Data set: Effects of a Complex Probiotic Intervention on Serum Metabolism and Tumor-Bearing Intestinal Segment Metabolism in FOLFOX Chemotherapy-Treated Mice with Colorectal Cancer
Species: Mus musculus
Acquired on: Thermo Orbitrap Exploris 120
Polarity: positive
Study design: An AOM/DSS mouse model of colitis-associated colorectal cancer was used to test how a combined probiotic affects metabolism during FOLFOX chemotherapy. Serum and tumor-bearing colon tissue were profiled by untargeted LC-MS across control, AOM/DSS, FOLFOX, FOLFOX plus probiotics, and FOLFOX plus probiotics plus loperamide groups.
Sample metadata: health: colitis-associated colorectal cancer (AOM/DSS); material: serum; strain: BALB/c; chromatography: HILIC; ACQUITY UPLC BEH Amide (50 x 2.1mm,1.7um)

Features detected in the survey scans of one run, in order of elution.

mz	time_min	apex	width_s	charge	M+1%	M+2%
319.126	2.13	1.9e6	3	1	14	-
335.100	2.13	1.1e6	4	1	15	-
168.065	2.13	8.2e4	20	-	-	-
140.082	2.13	7.8e4	27	-	-	-
246.197	2.13	7.0e4	27	-	-	-
562.350	2.14	2.8e6	3	1	30	7
512.371	2.14	1.5e6	3	-	-	-
524.278	2.14	7.3e5	3	1	29	-
273.181	2.14	5.6e5	3	-	-	-
536.371	2.14	4.1e5	3	-	-	-
258.108	2.14	3.9e5	4	-	-	-
130.065	2.14	3.2e5	20	-	-	-
126.066	2.14	3.2e5	5	-	-	-
276.090	2.14	2.1e5	7	-	-	-
542.288	2.14	1.7e5	3	-	-	-
554.382	2.14	1.7e5	4	-	-	-
92.037	2.14	1.5e5	34	-	-	-
206.117	2.14	1.4e5	4	-	-	-
180.066	2.14	1.3e5	3	-	-	-
280.090	2.14	8.5e4	3	-	-	-
244.064	2.14	6.8e4	4	-	-	-
126.074	2.14	6.1e4	19	-	-	-
571.461	2.14	5.9e4	23	-	-	-
70.065	2.15	1.5e6	12	-	-	-
578.322	2.15	1.0e6	3	-	-	-
550.314	2.15	6.3e5	3	1	23	-
186.112	2.15	3.2e5	6	-	-	-
510.320	2.15	3.2e5	3	-	-	-
158.129	2.15	2.3e5	33	-	-	-
638.500	2.15	1.2e5	7	-	-	-
113.046	2.15	8.6e4	30	-	-	-
187.071	2.15	8.4e4	29	-	-	-
101.107	2.15	8.2e4	12	-	-	-
402.098	2.15	7.6e4	6	-	-	-
297.167	2.15	7.2e4	3	-	-	-
144.077	2.15	6.5e4	22	-	-	-
500.277	2.16	1.5e6	3	1	28	-
135.092	2.16	2.0e5	13	-	-	-
532.337	2.16	1.3e5	7	-	-	-
382.258	2.16	1.3e5	10	-	-	-
299.118	2.16	8.9e4	3	-	-	-
160.133	2.17	2.6e6	4	1	8	-
526.350	2.17	4.5e5	3	-	-	-
273.048	2.17	2.6e5	4	-	-	-
216.113	2.17	1.8e5	3	-	-	-
574.291	2.17	1.7e5	3	-	-	-
274.201	2.17	1.7e5	4	-	-	-
257.074	2.17	1.5e5	4	-	-	-
199.087	2.17	1.4e5	3	-	-	-
738.449	2.17	1.3e5	11	2	90	-
233.092	2.17	8.5e4	6	-	-	-
360.275	2.18	9.1e5	3	-	-	-
333.171	2.18	6.2e5	4	1	21	-
316.145	2.18	5.0e5	4	1	20	-
508.340	2.18	3.4e5	3	-	-	-
600.330	2.18	2.9e5	4	1	32	-
139.048	2.18	1.6e5	18	-	-	-
760.462	2.18	1.1e5	9	-	-	-
150.064	2.19	8.3e5	28	-	-	-
358.259	2.19	5.1e5	4	-	-	-
550.291	2.19	3.6e5	4	1	31	-
426.321	2.19	2.6e5	4	-	-	-
166.038	2.19	2.4e5	28	-	-	-
224.074	2.19	7.6e4	4	-	-	-
227.175	2.19	5.9e4	25	-	-	-
538.351	2.21	7.9e5	4	1	28	-
534.318	2.21	7.4e5	4	-	-	-
99.092	2.21	3.1e5	13	-	-	-
259.115	2.21	1.1e5	4	-	-	-
146.092	2.21	9.1e4	19	-	-	-
265.117	2.21	7.1e4	4	-	-	-
123.092	2.21	6.2e4	26	-	-	-
237.133	2.21	6.1e4	3	-	-	-
498.319	2.22	1.4e6	3	1	25	-
158.027	2.22	1.1e5	3	-	-	-
476.277	2.22	1.0e5	3	-	-	-
204.077	2.22	1.0e5	29	-	-	-
760.963	2.22	7.1e4	9	-	-	-
113.107	2.22	6.2e4	25	-	-	-
576.330	2.23	1.0e6	4	1	28	-
185.071	2.23	6.3e5	5	1	11	-
202.098	2.23	5.6e5	5	1	11	-
376.142	2.23	3.4e5	5	1	17	-
180.102	2.23	2.0e5	6	-	-	-
181.109	2.23	1.7e5	26	-	-	-
134.118	2.23	1.1e5	6	-	-	-
237.148	2.23	8.6e4	3	-	-	-
782.475	2.23	7.9e4	9	-	-	-
414.098	2.23	7.2e4	3	-	-	-
398.124	2.23	7.0e4	3	-	-	-
146.027	2.24	9.5e5	4	-	-	-
578.346	2.24	4.3e5	3	-	-	-
205.097	2.24	4.1e5	3	-	-	-
255.080	2.24	2.5e5	3	-	-	-
340.137	2.24	1.5e5	3	-	-	-
250.147	2.24	9.5e4	4	-	-	-
71.049	2.24	5.9e4	23	-	-	-
148.039	2.25	1.1e5	29	-	-	-
121.032	2.25	8.9e4	13	-	-	-
108.056	2.27	3.2e6	29	1	6	-
130.098	2.27	1.1e6	13	1	5	-
131.082	2.27	1.0e6	29	1	6	-
81.045	2.27	3.4e5	33	-	-	-
330.228	2.27	3.4e5	4	-	-	-
538.387	2.27	2.5e5	3	-	-	-
102.091	2.27	2.1e5	33	-	-	-
272.186	2.27	1.4e5	5	-	-	-
114.128	2.27	1.1e5	4	-	-	-
100.076	2.27	1.1e5	31	-	-	-
195.113	2.27	9.8e4	5	-	-	-
170.129	2.27	9.1e4	11	-	-	-
213.123	2.27	8.0e4	5	-	-	-
527.661	2.27	6.8e4	5	-	-	-
88.112	2.27	6.7e4	20	-	-	-
542.338	2.27	6.4e4	4	3	102	-
782.976	2.27	6.3e4	8	-	-	-
282.049	2.28	2.3e6	4	1	10	7
266.075	2.28	2.2e6	4	1	9	-
194.037	2.28	1.4e6	3	-	-	-
552.330	2.28	8.6e5	4	1	30	-
211.063	2.28	5.8e5	3	-	-	-
97.040	2.28	5.6e5	27	-	-	-
509.161	2.28	4.8e5	3	-	-	-
196.034	2.28	4.4e5	3	-	-	-
172.096	2.28	1.5e5	4	-	-	-
213.060	2.28	1.5e5	3	-	-	-
206.118	2.28	1.5e5	4	-	-	-
267.059	2.28	1.2e5	4	-	-	-
357.153	2.28	1.1e5	4	-	-	-
367.026	2.28	7.8e4	3	-	-	-
361.118	2.28	6.7e4	3	-	-	-
557.012	2.28	6.4e4	5	3	100	-
402.285	2.29	8.8e5	3	1	23	-
144.066	2.29	6.3e5	7	-	-	-
474.225	2.29	5.6e5	3	-	-	-
400.270	2.29	4.1e5	4	1	27	-
152.071	2.29	2.0e5	27	-	-	-
571.688	2.29	6.6e4	5	-	-	-
332.243	2.30	1.3e6	3	-	-	-
150.077	2.30	1.8e5	4	-	-	-
168.074	2.30	1.1e5	26	-	-	-
138.077	2.30	8.7e4	28	-	-	-
374.072	2.30	7.5e4	10	-	-	-
498.356	2.31	9.0e5	3	-	-	-
175.063	2.31	4.1e5	3	-	-	-
510.356	2.31	2.0e5	4	-	-	-
102.066	2.31	1.5e5	17	-	-	-
348.156	2.31	6.4e4	4	-	-	-
294.170	2.33	4.7e5	3	-	-	-
153.063	2.33	3.5e5	27	-	-	-
359.229	2.33	2.8e5	3	-	-	-
236.165	2.33	2.5e5	5	-	-	-
285.131	2.33	1.5e5	3	-	-	-
295.108	2.33	6.2e4	5	-	-	-
87.092	2.34	3.8e5	11	-	-	-
258.109	2.34	3.4e5	5	-	-	-
398.254	2.34	2.1e5	4	-	-	-
120.056	2.34	2.1e5	31	-	-	-
845.675	2.34	1.9e5	2	-	-	-
119.064	2.34	1.2e5	12	-	-	-
129.102	2.35	4.9e5	4	-	-	-
87.055	2.35	2.8e5	32	-	-	-
292.950	2.35	2.1e5	4	-	-	-
151.087	2.35	1.9e5	15	-	-	-
108.048	2.35	1.2e5	4	-	-	-
359.150	2.35	1.1e5	5	-	-	-
70.029	2.36	7.0e5	29	-	-	-
218.092	2.36	3.3e5	33	-	-	-
276.975	2.36	1.5e5	3	-	-	-
250.038	2.36	1.3e5	4	-	-	-
88.087	2.36	1.1e5	6	-	-	-
164.082	2.36	9.1e4	30	-	-	-
254.994	2.36	8.1e4	3	-	-	-
197.128	2.36	7.3e4	15	-	-	-
111.060	2.36	7.0e4	21	-	-	-
308.923	2.36	6.0e4	3	-	-	-
70.065	2.38	1.9e6	15	-	-	-
130.098	2.38	1.5e6	3	-	-	-
448.210	2.38	9.9e5	3	1	21	-
112.087	2.38	3.1e5	4	-	-	-
316.212	2.38	2.5e5	6	-	-	-
260.053	2.38	2.4e5	8	-	-	-
258.170	2.38	2.3e5	7	-	-	-
817.644	2.38	1.6e5	3	-	-	-
234.070	2.38	1.4e5	3	-	-	-
174.112	2.38	1.2e5	4	-	-	-
376.143	2.38	1.1e5	3	-	-	-
139.098	2.38	9.9e4	4	-	-	-
196.095	2.38	8.8e4	4	-	-	-
176.082	2.38	8.8e4	7	-	-	-
156.102	2.38	8.2e4	6	-	-	-
412.267	2.38	7.7e4	7	-	-	-
167.118	2.38	7.5e4	4	-	-	-
111.051	2.38	6.5e4	21	-	-	-
434.200	2.39	3.9e5	4	1	28	-
99.092	2.39	3.3e5	7	-	-	-
248.103	2.39	2.0e5	8	-	-	-
263.139	2.39	1.5e5	4	-	-	-
184.108	2.39	1.2e5	29	-	-	-
664.346	2.39	1.2e5	4	-	-	-
115.087	2.39	9.0e4	31	-	-	-
270.113	2.39	6.0e4	3	-	-	-
182.027	2.40	7.9e4	3	-	-	-
644.378	2.40	7.9e4	5	-	-	-
123.941	2.40	6.3e4	23	-	-	-
244.079	2.41	3.9e5	7	-	-	-
366.228	2.41	1.8e5	3	-	-	-
176.147	2.41	1.6e5	4	-	-	-
789.613	2.41	1.6e5	3	-	-	-
204.087	2.41	1.3e5	9	-	-	-
156.068	2.41	1.2e5	5	-	-	-
154.061	2.41	9.1e4	4	-	-	-
171.055	2.41	8.8e4	6	-	-	-
162.112	2.41	6.3e4	4	-	-	-
222.098	2.41	6.2e4	5	-	-	-
175.087	2.43	2.8e6	5	1	10	-
192.113	2.43	2.6e6	5	1	9	-
172.063	2.43	1.4e6	5	-	-	-
83.060	2.43	9.0e5	33	1	6	-
191.095	2.43	4.5e5	5	-	-	-
155.060	2.43	3.6e5	5	-	-	-
144.113	2.43	2.0e5	15	-	-	-
330.228	2.43	1.9e5	3	-	-	-
174.068	2.43	1.9e5	4	-	-	-
245.100	2.43	1.8e5	4	-	-	-
640.343	2.43	1.8e5	4	-	-	-
158.154	2.43	1.5e5	23	-	-	-
146.060	2.43	1.4e5	7	-	-	-
268.152	2.43	1.3e5	4	-	-	-
187.097	2.43	1.3e5	4	-	-	-
85.029	2.43	1.3e5	4	-	-	-
161.071	2.43	1.2e5	9	-	-	-
104.992	2.43	1.2e5	18	-	-	-
169.037	2.43	8.6e4	28	-	-	-
223.118	2.43	6.8e4	4	-	-	-
506.278	2.43	6.5e4	22	-	-	-
374.254	2.44	1.1e6	4	1	21	-
110.071	2.44	5.5e5	28	1	6	-
345.135	2.44	3.4e5	5	1	21	-
114.091	2.44	2.5e5	33	-	-	-
259.069	2.44	1.9e5	11	-	-	-
326.146	2.44	1.7e5	3	-	-	-
527.049	2.44	1.6e5	3	-	-	-
100.112	2.44	1.5e5	30	-	-	-
82.053	2.44	1.1e5	25	-	-	-
141.139	2.44	8.0e4	23	-	-	-
224.113	2.44	7.2e4	3	-	-	-
319.165	2.45	1.4e6	3	-	-	-
146.118	2.45	5.6e5	4	-	-	-
238.093	2.45	1.8e5	4	-	-	-
263.176	2.45	1.8e5	8	1	23	-
288.253	2.45	1.4e5	4	-	-	-
216.077	2.45	1.2e5	16	-	-	-
160.097	2.45	1.1e5	4	-	-	-
94.065	2.45	1.0e5	5	-	-	-
217.107	2.45	7.1e4	29	-	-	-
200.081	2.45	6.1e4	3	-	-	-
603.293	2.46	2.4e6	3	1	34	-
347.150	2.46	2.2e6	3	1	21	-
638.331	2.46	1.9e6	3	-	-	-
643.286	2.46	1.3e6	3	-	-	-
184.073	2.46	4.0e5	11	-	-	-
263.103	2.46	3.6e5	4	-	-	-
645.303	2.46	1.9e5	3	-	-	-
185.092	2.46	1.6e5	4	-	-	-
270.134	2.46	1.5e5	3	-	-	-
71.069	2.46	1.4e5	32	-	-	-
199.108	2.46	1.2e5	4	-	-	-
477.275	2.46	1.0e5	3	-	-	-
362.161	2.46	9.9e4	9	-	-	-
290.150	2.46	9.2e4	3	-	-	-
260.075	2.46	7.5e4	3	-	-	-
212.103	2.46	7.3e4	8	-	-	-
221.092	2.46	6.5e4	3	-	-	-
185.128	2.46	6.1e4	23	-	-	-
304.212	2.47	1.4e6	3	-	-	-
266.139	2.47	7.5e5	3	-	-	-
301.212	2.47	6.9e5	2	-	-	-
90.091	2.47	3.8e5	16	-	-	-
166.086	2.47	3.3e5	4	-	-	-
204.123	2.47	2.3e5	3	-	-	-
363.291	2.47	1.5e5	3	-	-	-
170.129	2.47	1.4e5	12	-	-	-
203.093	2.47	1.1e5	18	-	-	-
118.123	2.47	8.1e4	6	-	-	-
203.022	2.47	7.9e4	13	-	-	-
206.093	2.47	7.1e4	33	-	-	-
133.043	2.47	6.6e4	9	-	-	-
372.238	2.49	4.1e5	4	-	-	-
144.102	2.49	1.8e5	7	-	-	-
187.048	2.49	1.5e5	18	-	-	-
164.074	2.49	7.8e4	3	-	-	-
169.097	2.49	7.4e4	28	-	-	-
168.054	2.49	6.4e4	13	-	-	-
337.274	2.50	1.2e6	2	-	-	-
597.304	2.50	7.6e5	2	-	-	-
431.097	2.50	4.2e5	3	-	-	-
152.079	2.50	3.6e5	11	-	-	-
144.982	2.50	2.1e5	23	-	-	-
342.212	2.50	1.2e5	3	-	-	-
139.061	2.50	1.0e5	30	-	-	-
105.066	2.50	9.5e4	20	-	-	-
120.102	2.50	9.2e4	9	-	-	-
146.081	2.50	9.2e4	11	-	-	-
493.281	2.50	8.9e4	4	-	-	-
111.050	2.51	6.6e4	22	-	-	-
132.102	2.52	3.0e6	4	-	-	-
343.155	2.52	3.2e5	3	-	-	-
386.239	2.52	1.9e5	3	-	-	-
142.086	2.52	1.7e5	10	-	-	-
280.165	2.52	1.5e5	4	-	-	-
344.139	2.52	1.4e5	3	-	-	-
546.283	2.52	1.2e5	10	-	-	-
166.061	2.52	6.8e4	8	-	-	-
643.286	2.54	3.1e6	3	1	32	-
227.086	2.54	2.1e6	4	1	5	-
108.056	2.54	2.0e6	4	-	-	-
659.258	2.54	1.9e6	2	-	-	-
243.060	2.54	1.8e6	3	1	6	-
361.274	2.54	1.6e6	3	-	-	-
113.071	2.54	1.4e6	33	1	6	-
681.242	2.54	5.5e5	4	-	-	-
302.196	2.54	4.9e5	4	1	18	-
165.066	2.54	4.1e5	23	-	-	-
645.301	2.54	4.0e5	3	-	-	-
104.071	2.54	2.5e5	34	-	-	-
335.074	2.54	1.8e5	2	-	-	-
216.123	2.54	1.2e5	16	-	-	-
192.089	2.54	1.2e5	4	-	-	-
471.177	2.54	9.7e4	2	-	-	-
580.356	2.54	9.0e4	4	-	-	-
198.124	2.54	8.8e4	31	-	-	-
351.214	2.54	8.0e4	3	-	-	-
252.207	2.54	6.9e4	5	-	-	-
234.087	2.54	6.7e4	11	-	-	-
176.128	2.54	6.4e4	4	-	-	-
198.112	2.54	6.3e4	5	-	-	-
583.325	2.55	2.9e6	3	-	-	-
601.335	2.55	1.8e6	3	-	-	-
244.154	2.55	7.9e5	3	1	12	-
129.066	2.55	4.8e5	33	-	-	-
98.071	2.55	4.4e5	10	-	-	-
122.081	2.55	3.8e5	11	-	-	-
256.097	2.55	3.2e5	3	1	27	-
238.165	2.55	2.7e5	3	-	-	-
246.134	2.55	2.1e5	12	-	-	-
282.145	2.55	2.1e5	2	-	-	-
430.265	2.55	1.9e5	3	-	-	-
136.062	2.55	1.8e5	32	-	-	-
171.113	2.55	1.6e5	15	-	-	-
360.184	2.55	1.3e5	3	-	-	-
127.050	2.55	1.2e5	4	-	-	-
111.059	2.55	1.0e5	4	-	-	-
268.129	2.55	1.0e5	4	-	-	-
146.980	2.55	9.5e4	16	-	-	-
141.077	2.55	9.1e4	9	-	-	-
155.129	2.55	8.2e4	27	-	-	-
106.086	2.55	7.8e4	13	-	-	-
124.051	2.55	7.5e4	10	-	-	-
144.138	2.55	7.0e4	29	-	-	-
159.113	2.55	6.5e4	14	-	-	-
74.071	2.56	1.9e6	3	-	-	-
217.097	2.56	1.3e6	3	1	13	-
581.309	2.56	1.2e6	2	-	-	-
127.098	2.56	7.4e5	15	-	-	-
89.071	2.56	3.3e5	12	-	-	-
129.102	2.56	2.4e5	9	-	-	-
225.207	2.56	7.8e4	27	-	-	-
183.124	2.56	7.0e4	9	-	-	-
182.081	2.56	6.9e4	4	-	-	-
141.102	2.56	6.4e4	28	-	-	-
597.304	2.57	2.8e6	2	1	28	-
191.081	2.57	1.9e6	3	1	9	-
140.002	2.57	1.7e6	17	-	-	-
220.108	2.57	1.5e6	6	1	12	-
192.102	2.57	1.4e6	3	-	-	-
619.286	2.57	1.0e6	3	1	31	-
89.035	2.57	8.8e5	6	-	-	-
635.259	2.57	4.9e5	2	-	-	-
107.049	2.57	3.6e5	34	-	-	-
194.139	2.57	3.3e5	3	-	-	-
375.099	2.57	2.3e5	4	-	-	-
176.071	2.57	2.2e5	6	-	-	-
359.124	2.57	1.8e5	4	-	-	-
193.097	2.57	1.7e5	8	-	-	-
112.062	2.57	1.4e5	3	-	-	-
144.081	2.57	1.4e5	3	-	-	-
156.077	2.57	1.3e5	4	-	-	-
200.128	2.57	1.3e5	3	-	-	-
402.098	2.57	1.1e5	6	-	-	-
231.091	2.57	1.0e5	4	-	-	-
337.142	2.57	9.4e4	4	-	-	-
183.113	2.57	8.3e4	11	-	-	-
207.076	2.57	6.5e4	7	-	-	-
189.160	2.57	6.2e4	7	-	-	-
345.087	2.58	1.8e6	3	1	20	-
175.119	2.58	1.2e6	3	-	-	-
762.382	2.58	9.3e5	3	-	-	-
103.054	2.58	8.0e5	3	-	-	-
555.293	2.58	6.8e5	2	-	-	-
